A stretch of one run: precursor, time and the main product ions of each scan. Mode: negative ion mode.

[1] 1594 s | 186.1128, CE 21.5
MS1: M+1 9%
m/z (Th)  RA
69.986    231
125.096   557
127.888   31
139.888   27
141.904   43
142.897   256
158.892   399
186.113   1000

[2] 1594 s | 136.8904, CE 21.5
m/z (Th)  RA
55.902    29
65.011    33
93.033    237
93.044    43
108.898   37
136.891   1000

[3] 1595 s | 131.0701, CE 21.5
m/z (Th)  RA
85.064    391
87.044    1000
99.924    356
113.925   661
131.070   739

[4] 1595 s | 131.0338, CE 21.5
m/z (Th)  RA
85.064    415
87.044    1000
99.924    195
110.081   112
113.925   495
131.034   450

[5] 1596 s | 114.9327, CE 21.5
m/z (Th)  RA
68.994    625
86.016    39
97.930    108
99.924    416
114.933   1000

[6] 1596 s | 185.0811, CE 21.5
m/z (Th)  RA
71.080    227
97.064    72
123.080   59
125.096   216
126.007   42
138.889   145
139.888   52
140.899   703
141.091   519
141.904   69
156.894   1000
167.070   52
185.081   438

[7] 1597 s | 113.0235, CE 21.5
m/z (Th)  RA
68.994    1000

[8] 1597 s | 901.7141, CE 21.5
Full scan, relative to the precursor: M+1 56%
m/z (Th)  RA
120.046   847
362.723   927
368.788   958
826.310   1000

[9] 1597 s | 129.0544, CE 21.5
m/z (Th)  RA
74.033    270
85.028    1000
99.924    347
129.054   373

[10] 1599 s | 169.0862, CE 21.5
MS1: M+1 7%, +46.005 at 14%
m/z (Th)  RA
71.049    77
125.060   71
125.096   1000
126.100   44
134.864   110
169.086   429

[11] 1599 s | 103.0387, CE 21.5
m/z (Th)  RA
57.033    1000
59.049    296
77.912    56
103.038   193

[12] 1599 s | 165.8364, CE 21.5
m/z (Th)  RA
77.008    33
107.988   35
121.878   35
140.982   35
140.994   37
157.803   39
165.837   1000

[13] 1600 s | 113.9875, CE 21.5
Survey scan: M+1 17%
m/z (Th)  RA
59.049    59
68.994    1000
69.998    864
97.930    63
113.988   177

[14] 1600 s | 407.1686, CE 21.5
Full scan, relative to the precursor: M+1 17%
m/z (Th)  RA
68.994    73
112.984   1000
202.895   48
272.787   41

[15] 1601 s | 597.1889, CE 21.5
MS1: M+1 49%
m/z (Th)  RA
100.932   190
112.984   145
115.919   446
158.974   1000
204.898   43
516.711   41

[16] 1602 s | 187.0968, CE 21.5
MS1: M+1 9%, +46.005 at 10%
m/z (Th)  RA
59.012    29
99.924    31
115.920   25
116.927   24
125.096   481
126.099   41
141.127   20
142.897   125
143.898   161
158.892   201
159.893   267
187.097   1000

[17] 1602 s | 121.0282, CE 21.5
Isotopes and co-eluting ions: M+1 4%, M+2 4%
m/z (Th)  RA
77.055    19
94.029    29
121.028   1000

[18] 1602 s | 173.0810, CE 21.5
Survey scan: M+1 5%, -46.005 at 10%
m/z (Th)  RA
59.012    57
75.007    27
99.924    45
100.125   23
111.080   548
112.984   26
116.927   35
127.111   40
129.054   48
129.091   46
129.878   220
173.081   1000

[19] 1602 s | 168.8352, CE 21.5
m/z (Th)  RA
71.049    119
97.065    62
125.059   58
125.096   1000
134.864   104
168.835   771

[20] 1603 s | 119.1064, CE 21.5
m/z (Th)  RA
61.987    340
100.924   1000
101.923   682

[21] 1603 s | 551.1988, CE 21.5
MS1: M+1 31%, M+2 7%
m/z (Th)  RA
68.994    86
112.984   1000

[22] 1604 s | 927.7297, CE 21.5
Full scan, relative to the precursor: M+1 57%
m/z (Th)  RA
68.962    175
70.979    289
70.982    1000
81.985    183
106.847   197
186.106   209
347.932   185
382.881   188
477.123   207
531.994   198
598.708   241
666.449   211

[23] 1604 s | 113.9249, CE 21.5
m/z (Th)  RA
59.049    48
68.994    1000
69.998    973
97.929    54
113.925   495

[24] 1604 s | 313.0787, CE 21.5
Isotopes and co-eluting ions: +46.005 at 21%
m/z (Th)  RA
75.007    358
91.021    1000
255.233   73
297.047   48

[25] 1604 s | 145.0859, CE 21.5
m/z (Th)  RA
70.946    86
83.049    134
99.080    60
99.924    43
100.932   322
101.059   129
101.932   44
115.919   1000
116.919   82
145.086   114

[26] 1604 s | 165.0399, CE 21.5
m/z (Th)  RA
121.028   228
121.064   55
149.008   1000
165.040   795

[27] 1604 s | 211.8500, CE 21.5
m/z (Th)  RA
118.923   120
167.107   48
179.858   1000
180.858   456
211.848   175

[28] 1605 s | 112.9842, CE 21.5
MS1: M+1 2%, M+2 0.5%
m/z (Th)  RA
68.994    1000
112.984   101

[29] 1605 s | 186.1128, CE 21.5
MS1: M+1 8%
m/z (Th)  RA
57.974    27
69.929    238
125.096   608
127.888   25
129.933   28
139.888   33
142.897   228
158.892   380
169.086   45
186.113   1000

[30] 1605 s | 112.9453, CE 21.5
m/z (Th)  RA
68.994    1000

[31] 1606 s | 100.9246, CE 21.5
m/z (Th)  RA
56.041    22
57.033    22
71.927    23
100.925   1000

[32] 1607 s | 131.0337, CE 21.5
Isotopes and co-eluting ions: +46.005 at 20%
m/z (Th)  RA
60.072    117
70.887    767
85.064    344
87.044    1000
99.924    225
113.925   578
131.034   458

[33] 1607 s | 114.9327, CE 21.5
m/z (Th)  RA
68.994    606
69.998    34
97.930    99
99.924    577
114.933   1000

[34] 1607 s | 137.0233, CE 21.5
m/z (Th)  RA
62.974    83
67.974    76
70.063    389
70.067    509
92.042    122
93.033    1000
94.028    110
137.023   992

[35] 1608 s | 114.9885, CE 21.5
m/z (Th)  RA
57.010    41
68.994    1000
71.012    61
71.048    50
97.930    137
99.924    771
100.105   43
101.971   47
114.988   69

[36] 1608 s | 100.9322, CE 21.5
m/z (Th)  RA
99.924    385
100.925   516
100.932   1000
100.944   215
101.023   17

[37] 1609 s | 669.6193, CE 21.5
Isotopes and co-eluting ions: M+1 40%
m/z (Th)  RA
56.082    22
204.774   18
255.235   21
268.004   23
344.038   21
562.614   24
625.633   89
669.620   1000

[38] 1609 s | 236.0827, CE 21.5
m/z (Th)  RA
69.899    77
87.924    98
91.930    151
103.919   433
104.927   75
107.925   86
123.946   94
145.929   104
174.008   225
176.024   800
178.040   1000
190.929   134
203.865   116
203.941   214
204.940   206
236.083   142

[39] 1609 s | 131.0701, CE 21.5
m/z (Th)  RA
82.013    104
85.064    296
87.044    1000
99.924    279
113.925   769
131.070   552

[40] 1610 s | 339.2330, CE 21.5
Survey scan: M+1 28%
m/z (Th)  RA
163.112   34
339.233   1000

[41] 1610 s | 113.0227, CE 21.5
m/z (Th)  RA
68.994    1000

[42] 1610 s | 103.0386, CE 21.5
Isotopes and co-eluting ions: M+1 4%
m/z (Th)  RA
57.033    1000
59.012    61
59.049    287
100.924   83
103.038   234

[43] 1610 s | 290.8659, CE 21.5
m/z (Th)  RA
164.888   120
258.876   1000
290.868   42

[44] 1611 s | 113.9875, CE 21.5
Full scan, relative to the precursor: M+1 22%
m/z (Th)  RA
68.994    1000
69.998    868
113.988   186

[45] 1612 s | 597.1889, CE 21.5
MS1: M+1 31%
m/z (Th)  RA
100.932   238
112.984   144
115.919   410
158.974   1000
275.812   45
331.032   41
348.808   41
507.014   47

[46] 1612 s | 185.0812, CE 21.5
m/z (Th)  RA
67.034    65
97.064    93
122.106   58
123.080   165
125.096   223
127.888   88
138.890   164
139.888   85
140.899   685
141.054   87
141.091   717
146.950   53
156.894   1000
185.081   566

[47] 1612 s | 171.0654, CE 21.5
m/z (Th)  RA
55.049    77
60.914    84
74.960    99
95.993    89
109.064   132
111.080   90
112.984   212
127.075   1000
127.112   161
171.066   732

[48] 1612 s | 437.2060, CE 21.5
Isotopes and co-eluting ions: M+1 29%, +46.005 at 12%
m/z (Th)  RA
68.994    65
112.984   1000

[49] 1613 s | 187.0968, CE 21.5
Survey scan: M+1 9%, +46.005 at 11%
m/z (Th)  RA
59.012    28
99.924    32
115.919   28
125.096   482
126.099   32
142.897   71
143.898   93
158.892   152
159.893   189
169.086   27
175.941   21
187.097   1000

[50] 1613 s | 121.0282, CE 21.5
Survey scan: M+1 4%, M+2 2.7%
m/z (Th)  RA
56.077    19
69.067    18
94.028    23
104.064   19
121.028   1000

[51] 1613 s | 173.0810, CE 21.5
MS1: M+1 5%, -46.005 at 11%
m/z (Th)  RA
59.012    83
71.044    75
71.048    81
99.924    46
111.080   550
127.111   33
129.091   85
129.878   165
145.035   23
156.893   27
173.081   1000

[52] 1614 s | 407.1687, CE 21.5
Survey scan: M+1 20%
m/z (Th)  RA
68.994    59
69.926    254
69.931    297
112.984   1000
123.906   54
150.890   45
271.194   51

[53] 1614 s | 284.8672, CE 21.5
m/z (Th)  RA
112.984   84
158.890   103
252.877   1000

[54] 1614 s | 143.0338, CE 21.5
m/z (Th)  RA
70.997    1000
99.044    217
113.925   722

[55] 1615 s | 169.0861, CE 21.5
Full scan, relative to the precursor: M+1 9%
m/z (Th)  RA
71.049    88
83.049    53
97.064    64
123.080   47
125.059   55
125.096   1000
126.099   41
134.864   73
169.086   404

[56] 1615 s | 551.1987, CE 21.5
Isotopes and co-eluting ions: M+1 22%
m/z (Th)  RA
68.994    105
70.982    69
112.984   1000

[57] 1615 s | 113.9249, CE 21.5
m/z (Th)  RA
59.049    51
68.994    1000
69.998    861
70.932    68
97.930    44
113.925   424

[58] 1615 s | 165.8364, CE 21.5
m/z (Th)  RA
64.036    27
149.009   69
150.008   36
151.039   29
165.836   1000

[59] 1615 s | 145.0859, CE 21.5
m/z (Th)  RA
83.049    162
99.080    84
100.932   403
101.059   162
115.919   1000
116.919   104
116.927   49
145.086   123

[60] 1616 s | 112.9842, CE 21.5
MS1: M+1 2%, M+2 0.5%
m/z (Th)  RA
68.994    1000
112.984   98

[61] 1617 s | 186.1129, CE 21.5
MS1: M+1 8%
m/z (Th)  RA
57.974    30
125.096   594
127.888   27
139.888   26
140.885   24
141.904   42
142.897   186
158.892   371
186.113   1000

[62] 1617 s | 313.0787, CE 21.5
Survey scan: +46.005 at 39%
m/z (Th)  RA
71.029    61
75.007    448
91.021    1000
255.232   65
297.046   46

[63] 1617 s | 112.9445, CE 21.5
m/z (Th)  RA
68.994    1000

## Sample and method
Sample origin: Solanum lycopersicum
MS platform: Thermo Q Exactive Plus Orbitrap
Preparation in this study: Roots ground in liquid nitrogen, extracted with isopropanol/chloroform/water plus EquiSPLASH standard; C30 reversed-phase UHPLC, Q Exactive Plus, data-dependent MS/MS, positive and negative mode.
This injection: extract: isopropanol/chloroform/methanol lipid extraction; treatment: hypoxia (48 h waterlogging); strain: Moneymaker; method: C30 reversed phase, negative mode; material: roots
Data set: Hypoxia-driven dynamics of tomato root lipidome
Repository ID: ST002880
